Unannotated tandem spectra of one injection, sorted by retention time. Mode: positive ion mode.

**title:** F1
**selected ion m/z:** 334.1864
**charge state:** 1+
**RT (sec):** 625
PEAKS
97.075; 35
99.135; 15
101.094; 28
109.118; 14
113.055; 23
115.150; 27
127.068; 7
131.045; 6
149.113; 12
153.039; 7
155.146; 8
157.196; 21
167.119; 8
169.062; 21
171.129; 42
204.166; 10
215.173; 11
257.151; 7
274.240; 12
299.291; 19
316.213; 79
317.176; 100
//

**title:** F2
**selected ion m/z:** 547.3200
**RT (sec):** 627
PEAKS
303.265; 6
311.141; 5
405.236; 6
415.395; 7
417.281; 25
419.248; 5
429.249; 5
443.272; 5
459.299; 9
473.438; 6
485.501; 8
487.221; 30
488.557; 5
489.416; 13
501.373; 10
503.386; 11
511.430; 10
512.263; 16
528.625; 35
529.454; 100
530.338; 52
538.581; 10
//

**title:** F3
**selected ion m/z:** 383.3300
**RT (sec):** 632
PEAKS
123.038; 9
137.025; 12
157.183; 8
163.144; 8
165.131; 5
195.093; 5
209.123; 7
223.118; 5
225.128; 5
237.152; 6
247.271; 8
251.147; 8
253.034; 20
267.088; 5
269.169; 7
295.135; 17
309.168; 7
323.174; 24
325.291; 6
337.175; 13
347.242; 11
365.228; 100
//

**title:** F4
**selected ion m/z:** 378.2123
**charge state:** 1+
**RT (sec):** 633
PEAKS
97.125; 19
99.085; 38
101.126; 16
111.134; 25
113.128; 16
115.044; 27
141.163; 21
155.083; 8
157.151; 24
165.201; 10
195.211; 11
248.181; 35
290.292; 13
301.065; 17
318.344; 13
320.226; 11
334.354; 9
342.358; 13
343.256; 24
359.338; 17
360.339; 100
361.303; 73
//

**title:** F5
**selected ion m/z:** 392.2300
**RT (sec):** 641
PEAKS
97.127; 12
111.111; 9
113.085; 35
115.097; 12
123.078; 16
127.093; 8
148.997; 62
150.120; 20
157.093; 21
167.014; 8
195.179; 8
262.192; 16
279.057; 36
280.155; 32
315.218; 10
332.246; 14
341.268; 12
346.376; 9
356.338; 13
357.198; 37
374.389; 88
375.312; 100
//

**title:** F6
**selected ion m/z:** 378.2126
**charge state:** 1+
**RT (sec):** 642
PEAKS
91.066; 7
99.110; 39
101.098; 21
113.087; 34
115.105; 31
123.076; 25
137.091; 8
155.189; 14
157.114; 33
171.121; 12
183.229; 7
196.171; 11
231.168; 7
248.134; 30
266.132; 7
290.031; 13
318.092; 27
334.265; 9
343.238; 19
360.326; 100
361.314; 81
369.698; 8
//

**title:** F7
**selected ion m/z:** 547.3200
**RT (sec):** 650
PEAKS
307.218; 5
343.105; 6
363.306; 5
387.005; 6
417.162; 25
445.407; 5
459.308; 12
471.304; 5
473.306; 8
487.258; 27
488.842; 7
489.489; 10
502.913; 7
503.557; 6
510.725; 5
511.453; 10
512.288; 16
528.683; 36
529.477; 100
530.361; 53
536.466; 6
538.478; 13
//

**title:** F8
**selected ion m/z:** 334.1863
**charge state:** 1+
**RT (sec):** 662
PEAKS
97.054; 22
99.036; 16
109.034; 11
111.146; 7
113.101; 17
123.134; 11
141.083; 12
149.120; 8
157.083; 11
167.179; 15
169.127; 27
171.116; 20
187.146; 6
203.170; 7
204.122; 10
215.111; 18
264.264; 7
274.245; 13
288.275; 7
299.207; 12
316.233; 65
317.211; 100
//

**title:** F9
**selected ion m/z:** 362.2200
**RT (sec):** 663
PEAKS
97.065; 9
99.089; 15
101.097; 11
109.085; 4
111.061; 5
113.043; 14
115.059; 5
137.082; 5
157.039; 11
181.218; 6
232.190; 5
260.173; 6
274.122; 4
285.259; 6
287.059; 5
299.119; 4
302.374; 7
317.171; 6
326.154; 7
327.236; 17
344.228; 37
345.149; 100
//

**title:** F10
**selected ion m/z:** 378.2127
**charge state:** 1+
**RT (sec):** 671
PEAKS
85.088; 11
99.057; 51
101.027; 25
109.119; 11
111.122; 21
113.061; 29
115.111; 33
123.098; 22
141.126; 13
142.034; 17
157.115; 41
195.095; 10
248.221; 30
311.275; 11
315.271; 10
318.272; 31
319.327; 13
342.185; 13
343.220; 16
359.389; 24
360.309; 100
361.177; 94
//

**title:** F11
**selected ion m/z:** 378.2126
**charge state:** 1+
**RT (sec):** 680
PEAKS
95.125; 13
97.119; 36
99.075; 59
101.088; 25
111.139; 12
113.017; 29
115.041; 45
123.131; 18
139.053; 12
141.174; 22
157.054; 57
181.141; 11
195.148; 11
231.222; 13
248.222; 31
290.339; 12
318.323; 35
334.361; 15
343.340; 22
359.350; 30
360.301; 100
361.179; 89
//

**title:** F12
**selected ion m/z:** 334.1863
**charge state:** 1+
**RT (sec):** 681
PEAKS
97.024; 32
99.103; 19
101.118; 24
111.030; 15
113.030; 13
115.094; 29
123.124; 16
127.003; 10
131.071; 11
149.136; 13
156.982; 27
167.036; 13
169.053; 25
170.909; 25
187.120; 9
204.170; 9
257.230; 9
274.146; 18
298.357; 12
299.286; 15
316.193; 72
317.138; 100
//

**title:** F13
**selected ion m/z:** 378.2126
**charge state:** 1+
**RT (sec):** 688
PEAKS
95.077; 17
97.028; 27
99.033; 56
101.135; 27
109.073; 13
111.127; 19
113.054; 28
115.065; 28
123.131; 20
137.129; 11
141.073; 22
157.149; 32
171.133; 12
231.252; 10
248.224; 27
318.173; 27
320.217; 12
332.256; 11
343.254; 18
359.354; 12
360.275; 100
361.257; 95
//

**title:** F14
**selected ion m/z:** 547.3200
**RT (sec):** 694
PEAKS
305.192; 6
361.296; 7
401.337; 7
415.394; 6
417.247; 17
447.424; 9
459.334; 17
470.452; 5
473.468; 9
485.412; 6
487.302; 31
488.561; 7
489.509; 23
501.482; 8
503.471; 13
511.432; 11
512.360; 17
515.357; 6
528.927; 49
529.546; 100
530.357; 49
539.219; 6
//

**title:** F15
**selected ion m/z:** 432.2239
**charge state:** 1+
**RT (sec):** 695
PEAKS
113.109; 5
123.062; 8
303.285; 6
311.246; 6
313.347; 10
319.153; 9
320.997; 10
323.067; 7
345.222; 14
356.235; 5
359.321; 5
371.339; 6
373.173; 17
375.311; 16
387.291; 13
389.276; 7
391.468; 6
397.422; 13
398.308; 12
414.440; 11
415.368; 96
416.269; 100
//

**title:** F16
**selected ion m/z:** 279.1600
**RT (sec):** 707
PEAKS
109.141; 5
123.103; 8
137.176; 6
149.068; 28
165.093; 5
167.036; 98
177.205; 4
179.204; 5
191.215; 6
195.199; 4
201.222; 4
203.220; 6
205.162; 8
219.104; 13
221.107; 11
233.126; 14
235.259; 5
237.136; 8
243.162; 21
251.159; 8
261.164; 100
279.162; 67
//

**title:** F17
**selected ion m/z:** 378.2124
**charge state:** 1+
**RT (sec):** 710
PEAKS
97.056; 34
101.121; 24
111.125; 37
113.087; 20
115.127; 40
123.082; 17
137.090; 11
139.182; 10
141.155; 23
153.176; 9
157.103; 45
195.233; 9
231.231; 11
248.236; 25
318.236; 23
319.352; 12
327.288; 9
336.242; 11
343.252; 15
360.292; 100
361.294; 73
369.242; 11
//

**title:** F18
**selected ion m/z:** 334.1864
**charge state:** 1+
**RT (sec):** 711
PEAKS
97.055; 30
101.083; 24
109.129; 13
111.117; 10
113.155; 17
115.058; 12
123.157; 11
131.093; 11
141.150; 6
149.081; 20
157.138; 25
167.045; 8
169.190; 28
171.122; 21
215.142; 21
257.251; 11
258.307; 6
274.120; 12
292.127; 7
299.246; 17
316.245; 70
317.223; 100
//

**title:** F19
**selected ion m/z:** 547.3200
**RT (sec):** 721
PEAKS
305.286; 4
309.349; 6
326.969; 5
357.274; 4
415.218; 4
417.322; 17
431.393; 5
459.436; 8
473.304; 5
485.396; 4
487.303; 16
489.341; 11
501.460; 4
503.351; 5
511.440; 12
512.327; 12
528.646; 22
529.468; 100
530.359; 44
536.416; 4
538.312; 7
538.948; 7
//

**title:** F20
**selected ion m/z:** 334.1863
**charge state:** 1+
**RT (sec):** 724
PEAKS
99.059; 19
101.077; 22
111.123; 6
141.092; 13
149.107; 11
157.118; 23
167.108; 11
169.209; 22
171.136; 23
203.222; 6
204.161; 13
215.166; 18
241.267; 6
257.100; 8
274.237; 15
288.170; 9
290.142; 8
298.185; 8
299.227; 24
306.219; 6
316.305; 64
317.239; 100
//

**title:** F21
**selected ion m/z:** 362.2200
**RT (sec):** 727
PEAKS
95.131; 6
97.122; 16
99.051; 22
111.146; 9
113.062; 18
115.105; 9
132.156; 6
133.120; 5
139.147; 5
141.028; 8
157.188; 18
169.133; 5
243.139; 6
260.173; 6
299.221; 6
302.235; 8
304.224; 5
318.234; 5
326.386; 6
327.294; 9
343.710; 17
345.227; 100
//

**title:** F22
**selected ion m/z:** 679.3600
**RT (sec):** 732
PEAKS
393.218; 11
419.225; 13
435.252; 14
451.148; 11
491.242; 16
493.393; 10
505.390; 10
507.277; 9
525.269; 10
549.350; 34
565.436; 13
591.276; 23
605.467; 13
619.448; 42
620.883; 18
623.383; 11
633.522; 11
635.190; 12
643.507; 15
660.696; 19
661.460; 87
662.464; 100
//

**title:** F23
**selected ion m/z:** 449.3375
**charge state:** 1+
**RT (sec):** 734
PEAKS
123.054; 3
239.166; 3
249.072; 3
263.169; 3
277.177; 3
279.270; 3
307.128; 3
319.288; 3
335.107; 9
349.280; 4
361.202; 8
375.259; 3
387.244; 3
389.279; 16
391.329; 9
403.313; 6
405.365; 5
413.264; 7
414.297; 5
431.284; 56
432.292; 15
449.331; 100
//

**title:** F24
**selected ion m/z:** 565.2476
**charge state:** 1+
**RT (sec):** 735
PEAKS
104.107; 100
105.110; 4
125.000; 4
133.086; 3
159.081; 5
184.074; 21
213.164; 3
215.143; 13
223.052; 22
241.063; 3
243.176; 2
271.206; 17
279.115; 19
297.126; 3
335.178; 8
377.093; 6
397.060; 3
453.124; 19
509.186; 35
565.249; 24
//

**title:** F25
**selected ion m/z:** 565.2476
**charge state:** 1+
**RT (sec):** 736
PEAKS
215.086; 4
241.138; 3
271.173; 11
279.103; 5
335.139; 17
453.074; 6
505.327; 2
509.154; 100
546.608; 2
547.344; 10
548.336; 3
//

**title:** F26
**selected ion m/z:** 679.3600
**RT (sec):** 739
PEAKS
407.356; 14
433.349; 17
447.345; 18
463.181; 18
477.491; 15
489.294; 16
491.385; 19
507.291; 15
519.395; 15
533.135; 18
549.358; 36
559.412; 17
565.375; 21
591.559; 21
605.482; 16
619.513; 35
621.512; 25
623.576; 19
635.365; 18
660.843; 16
661.630; 76
662.579; 100
//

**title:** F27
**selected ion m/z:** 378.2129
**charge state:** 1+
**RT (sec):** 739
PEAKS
101.093; 23
111.139; 21
115.101; 37
123.159; 19
137.163; 8
139.167; 8
141.112; 22
142.060; 9
153.198; 7
155.134; 11
157.054; 40
169.082; 8
195.244; 13
223.151; 7
248.168; 24
290.330; 8
318.217; 15
320.322; 9
343.296; 13
359.414; 23
360.326; 100
361.254; 82
//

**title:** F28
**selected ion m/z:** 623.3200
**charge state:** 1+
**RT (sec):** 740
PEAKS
147.117; 7
148.120; 3
189.164; 3
239.047; 2
244.998; 7
246.003; 2
295.110; 3
296.113; 3
321.029; 3
322.033; 2
352.175; 2
377.092; 6
378.096; 5
433.155; 38
434.158; 55
435.161; 13
510.188; 2
566.252; 3
623.318; 100
//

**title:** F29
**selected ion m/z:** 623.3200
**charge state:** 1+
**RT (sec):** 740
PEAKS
215.147; 3
241.197; 5
242.207; 7
243.234; 5
271.230; 9
272.229; 11
273.239; 5
279.093; 3
280.099; 4
335.170; 8
336.197; 11
337.198; 8
433.206; 6
434.172; 9
509.216; 6
510.255; 23
511.256; 27
563.296; 4
565.247; 6
566.285; 51
567.287; 100
605.461; 7
//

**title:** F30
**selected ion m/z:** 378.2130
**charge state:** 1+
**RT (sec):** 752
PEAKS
95.079; 14
97.069; 36
99.056; 47
101.069; 27
111.130; 24
115.099; 30
123.053; 26
141.051; 20
155.146; 9
157.022; 34
195.190; 13
231.116; 10
248.179; 25
316.311; 11
317.714; 11
318.318; 20
332.327; 10
342.366; 18
343.205; 24
359.405; 21
360.241; 100
361.239; 92
//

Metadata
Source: Homo sapiens
Mass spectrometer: LTQ Velos ETD
Material: blood plasma
Method: LC-MS/MS lipidomics, positive mode
Study: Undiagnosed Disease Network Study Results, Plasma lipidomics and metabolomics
